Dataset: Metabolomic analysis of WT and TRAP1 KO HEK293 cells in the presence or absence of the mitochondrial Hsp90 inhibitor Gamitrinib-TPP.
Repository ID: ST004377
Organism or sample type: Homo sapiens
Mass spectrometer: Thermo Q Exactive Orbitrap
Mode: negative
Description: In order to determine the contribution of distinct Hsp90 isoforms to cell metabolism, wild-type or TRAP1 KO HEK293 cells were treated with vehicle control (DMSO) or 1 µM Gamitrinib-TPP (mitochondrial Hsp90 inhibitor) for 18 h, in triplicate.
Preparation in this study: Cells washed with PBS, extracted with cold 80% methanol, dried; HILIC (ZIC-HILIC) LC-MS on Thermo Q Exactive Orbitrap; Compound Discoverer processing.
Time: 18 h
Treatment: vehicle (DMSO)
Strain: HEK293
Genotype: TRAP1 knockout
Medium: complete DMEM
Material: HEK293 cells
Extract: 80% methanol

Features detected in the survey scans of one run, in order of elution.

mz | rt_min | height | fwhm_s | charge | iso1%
315.905 | 10.84 | 1.9e5 | 22 | - | -
440.872 | 10.84 | 1.8e5 | 20 | - | -
335.902 | 10.84 | 1.6e5 | 21 | - | -
277.931 | 10.84 | 1.5e5 | 5 | - | -
317.119 | 10.84 | 1.3e5 | 13 | - | -
439.876 | 10.84 | 1.2e5 | 8 | - | -
218.994 | 10.84 | 1.2e5 | 12 | - | -
435.893 | 10.84 | 1.2e5 | 15 | - | -
330.078 | 10.84 | 1.2e5 | 12 | - | -
125.001 | 10.84 | 9.9e4 | 25 | - | -
126.936 | 10.84 | 8.7e4 | 40 | - | -
441.872 | 10.84 | 8.6e4 | 6 | - | -
166.975 | 10.84 | 7.5e4 | 8 | - | -
250.977 | 10.84 | 4.0e4 | 6 | - | -
145.082 | 10.86 | 2.1e5 | 15 | - | -
217.083 | 10.86 | 2.1e5 | 15 | - | -
371.071 | 10.86 | 1.2e5 | 8 | - | -
145.091 | 10.86 | 1.1e5 | 11 | - | -
392.883 | 10.86 | 9.4e4 | 21 | - | -
276.953 | 10.86 | 8.9e4 | 8 | - | -
136.878 | 10.86 | 7.6e4 | 11 | - | -
322.932 | 10.86 | 7.1e4 | 12 | - | -
84.045 | 10.86 | 6.8e4 | 19 | - | -
152.035 | 10.86 | 6.1e4 | 7 | - | -
136.040 | 10.86 | 5.5e4 | 11 | - | -
318.938 | 10.88 | 2.0e5 | 11 | - | -
396.865 | 10.88 | 1.2e5 | 13 | - | -
297.883 | 10.88 | 9.9e4 | 15 | - | -
321.050 | 10.88 | 9.4e4 | 9 | - | -
378.893 | 10.88 | 8.8e4 | 11 | - | -
164.839 | 10.88 | 7.0e4 | 6 | - | -
429.030 | 10.88 | 6.9e4 | 6 | - | -
293.082 | 10.88 | 6.9e4 | 8 | - | -
331.072 | 10.88 | 5.6e4 | 13 | - | -
320.935 | 10.90 | 2.3e5 | 12 | - | -
196.073 | 10.90 | 1.1e5 | 13 | - | -
572.082 | 10.90 | 1.0e5 | 7 | - | -
352.092 | 10.90 | 7.9e4 | 9 | - | -
138.875 | 10.90 | 7.7e4 | 9 | - | -
162.020 | 10.90 | 6.7e4 | 118 | - | -
264.973 | 10.90 | 6.5e4 | 13 | - | -
391.886 | 10.90 | 5.3e4 | 14 | - | -
141.093 | 10.90 | 5.1e4 | 7 | - | -
376.896 | 10.90 | 4.6e4 | 5 | - | -
252.884 | 10.92 | 7.8e4 | 15 | - | -
167.108 | 10.92 | 6.5e4 | 9 | - | -
184.062 | 10.92 | 4.8e4 | 45 | - | -
204.020 | 10.94 | 2.7e5 | 9 | - | -
299.025 | 10.94 | 2.1e5 | 11 | - | -
95.025 | 10.94 | 1.8e5 | 495 | - | -
174.954 | 10.94 | 1.7e5 | 11 | - | -
97.973 | 10.94 | 1.1e5 | 14 | - | -
254.882 | 10.94 | 1.1e5 | 12 | - | -
206.017 | 10.94 | 9.9e4 | 9 | - | -
246.020 | 10.94 | 9.2e4 | 9 | - | -
290.906 | 10.94 | 8.6e4 | 11 | - | -
96.967 | 10.94 | 6.9e4 | 7 | - | -
168.914 | 10.94 | 6.9e4 | 8 | - | -
209.939 | 10.94 | 6.4e4 | 21 | - | -
231.088 | 10.94 | 6.3e4 | 14 | - | -
298.029 | 10.94 | 6.2e4 | 6 | - | -
305.099 | 10.94 | 5.7e4 | 13 | - | -
226.816 | 10.94 | 5.5e4 | 7 | - | -
270.798 | 10.96 | 2.7e5 | 9 | - | -
210.842 | 10.96 | 2.4e5 | 8 | - | -
266.804 | 10.96 | 2.3e5 | 8 | - | -
201.077 | 10.96 | 1.9e5 | 19 | - | -
208.845 | 10.96 | 1.6e5 | 9 | - | -
284.775 | 10.96 | 1.5e5 | 8 | - | -
203.093 | 10.96 | 1.5e5 | 18 | - | -
154.881 | 10.96 | 1.4e5 | 12 | - | -
169.020 | 10.96 | 1.4e5 | 8 | - | -
212.840 | 10.96 | 1.3e5 | 8 | - | -
211.001 | 10.96 | 1.3e5 | 9 | - | -
110.001 | 10.96 | 1.1e5 | 5 | - | -
132.043 | 10.96 | 1.1e5 | 8 | - | -
286.772 | 10.96 | 1.0e5 | 8 | - | -
387.041 | 10.96 | 9.8e4 | 11 | - | -
231.099 | 10.96 | 9.5e4 | 28 | - | -
272.795 | 10.96 | 8.9e4 | 10 | - | -
389.039 | 10.96 | 7.2e4 | 13 | - | -
282.778 | 10.96 | 7.1e4 | 8 | - | -
82.954 | 10.96 | 6.3e4 | 17 | - | -
233.103 | 10.96 | 5.8e4 | 12 | - | -
169.026 | 10.96 | 3.9e4 | 35 | - | -
191.020 | 10.98 | 3.1e5 | 5 | - | -
283.030 | 10.98 | 2.8e5 | 5 | - | -
134.047 | 10.98 | 2.4e5 | 623 | - | -
361.007 | 10.98 | 2.2e5 | 5 | - | -
258.982 | 10.98 | 2.1e5 | 5 | - | -
237.124 | 10.98 | 1.9e5 | 20 | - | -
411.088 | 10.98 | 1.7e5 | 8 | - | -
189.077 | 10.98 | 1.5e5 | 32 | - | -
203.056 | 10.98 | 1.4e5 | 16 | - | -
348.087 | 10.98 | 1.3e5 | 15 | - | -
147.030 | 10.98 | 1.3e5 | 22 | - | -
139.015 | 10.98 | 1.1e5 | 402 | - | -
140.072 | 10.98 | 1.1e5 | 22 | - | -
157.062 | 10.98 | 8.9e4 | 475 | - | -
172.062 | 10.98 | 6.8e4 | 39 | - | -
191.002 | 10.98 | 6.4e4 | 11 | - | -
147.041 | 10.98 | 5.7e4 | 6 | - | -
168.836 | 10.98 | 5.6e4 | 10 | - | -
219.087 | 10.98 | 5.5e4 | 34 | - | -
212.021 | 10.98 | 5.5e4 | 21 | - | -
170.833 | 10.98 | 5.5e4 | 11 | - | -
248.054 | 10.98 | 5.4e4 | 10 | - | -
166.015 | 10.98 | 4.3e4 | 35 | - | -
171.041 | 11.00 | 1.6e5 | 6 | - | -
114.056 | 11.00 | 1.4e5 | 355 | - | -
115.004 | 11.00 | 1.4e5 | 8 | - | -
157.026 | 11.00 | 1.2e5 | 6 | - | -
130.015 | 11.00 | 1.2e5 | 7 | - | -
170.997 | 11.00 | 1.2e5 | 34 | - | -
123.020 | 11.00 | 9.2e4 | 175 | - | -
138.031 | 11.00 | 8.0e4 | 15 | - | -
154.928 | 11.00 | 7.9e4 | 6 | - | -
117.031 | 11.00 | 7.3e4 | 6 | - | -
169.062 | 11.00 | 7.1e4 | 13 | - | -
106.041 | 11.00 | 6.3e4 | 21 | - | -
123.056 | 11.00 | 5.7e4 | 65 | - | -
89.007 | 11.00 | 5.0e4 | 34 | - | -
139.051 | 11.00 | 4.9e4 | 29 | - | -
128.933 | 11.00 | 4.8e4 | 26 | - | -
134.951 | 11.00 | 4.0e4 | 7 | - | -
165.031 | 11.00 | 3.3e4 | 31 | - | -
131.957 | 11.02 | 1.5e5 | 17 | - | -
319.027 | 11.02 | 1.2e5 | 23 | - | -
171.066 | 11.02 | 8.8e4 | 46 | - | -
246.963 | 11.02 | 5.1e4 | 7 | - | -
720.070 | 11.04 | 2.6e5 | 12 | 1 | 27
189.005 | 11.04 | 1.9e5 | 13 | - | -
778.033 | 11.04 | 7.8e4 | 11 | - | -
136.015 | 11.04 | 4.8e4 | 39 | - | -
780.030 | 11.04 | 4.5e4 | 9 | - | -
127.077 | 11.04 | 4.3e4 | 29 | - | -
576.033 | 11.06 | 1.4e5 | 11 | - | -
307.130 | 11.06 | 1.4e5 | 15 | - | -
143.083 | 11.06 | 6.4e4 | 13 | - | -
192.959 | 11.06 | 6.1e4 | 19 | - | -
244.983 | 11.06 | 3.8e4 | 7 | - | -
835.995 | 11.06 | 3.4e4 | 6 | - | -
837.991 | 11.06 | 3.1e4 | 7 | - | -
540.054 | 11.08 | 3.2e5 | 12 | 1 | 18
432.130 | 11.08 | 1.5e5 | 11 | - | -
482.988 | 11.08 | 8.4e4 | 11 | - | -
480.991 | 11.08 | 8.4e4 | 11 | - | -
441.003 | 11.08 | 3.7e4 | 9 | - | -
540.946 | 11.08 | 3.5e4 | 9 | - | -
992.228 | 11.08 | 2.9e4 | 6 | - | -
340.024 | 11.08 | 2.5e4 | 6 | - | -
615.242 | 11.10 | 2.8e5 | 9 | 1 | 25
180.088 | 11.10 | 2.6e5 | 15 | - | -
263.125 | 11.10 | 1.6e5 | 15 | - | -
238.093 | 11.10 | 1.1e5 | 36 | - | -
76.781 | 11.10 | 8.7e4 | 11 | - | -
695.186 | 11.10 | 4.2e4 | 5 | - | -
421.069 | 11.10 | 3.1e4 | 7 | - | -
484.985 | 11.10 | 2.8e4 | 9 | - | -
304.061 | 11.10 | 2.7e4 | 6 | - | -
405.092 | 11.10 | 2.4e4 | 9 | - | -
423.032 | 11.12 | 2.3e5 | 12 | - | -
318.077 | 11.12 | 1.8e5 | 10 | - | -
425.029 | 11.12 | 1.5e5 | 12 | - | -
370.111 | 11.12 | 7.5e4 | 11 | - | -
637.224 | 11.12 | 7.3e4 | 9 | - | -
381.048 | 11.12 | 5.0e4 | 14 | - | -
404.098 | 11.12 | 4.3e4 | 9 | - | -
498.962 | 11.12 | 3.7e4 | 5 | - | -
155.010 | 11.12 | 3.3e4 | 6 | - | -
170.013 | 11.12 | 3.0e4 | 9 | - | -
74.962 | 11.12 | 2.8e4 | 20 | - | -
481.080 | 11.14 | 8.0e4 | 11 | - | -
578.191 | 11.14 | 7.4e4 | 7 | - | -
124.991 | 11.14 | 5.8e4 | 26 | - | -
489.066 | 11.14 | 3.4e4 | 7 | - | -
89.022 | 11.14 | 3.1e4 | 7 | - | -
215.056 | 11.14 | 2.8e4 | 23 | - | -
148.062 | 11.14 | 2.8e4 | 6 | - | -
321.130 | 11.16 | 1.5e5 | 15 | - | -
197.097 | 11.16 | 5.1e4 | 29 | - | -
115.023 | 11.16 | 4.7e4 | 29 | - | -
376.102 | 11.16 | 4.5e4 | 15 | - | -
140.012 | 11.16 | 3.9e4 | 17 | - | -
119.039 | 11.16 | 2.8e4 | 10 | - | -
128.072 | 11.16 | 2.8e4 | 23 | - | -
225.100 | 11.18 | 2.5e5 | 16 | - | -
303.997 | 11.18 | 6.8e4 | 15 | - | -
389.118 | 11.18 | 6.0e4 | 15 | - | -
544.200 | 11.18 | 5.2e4 | 12 | - | -
297.973 | 11.18 | 4.4e4 | 14 | - | -
330.021 | 11.18 | 3.6e4 | 9 | - | -
216.013 | 11.18 | 3.6e4 | 27 | - | -
155.035 | 11.18 | 3.5e4 | 33 | - | -
128.040 | 11.18 | 2.8e4 | 6 | - | -
150.023 | 11.20 | 1.2e5 | 14 | - | -
328.024 | 11.20 | 8.0e4 | 11 | - | -
195.906 | 11.20 | 4.7e4 | 15 | - | -
185.082 | 11.20 | 4.0e4 | 40 | - | -
353.992 | 11.20 | 3.3e4 | 8 | - | -
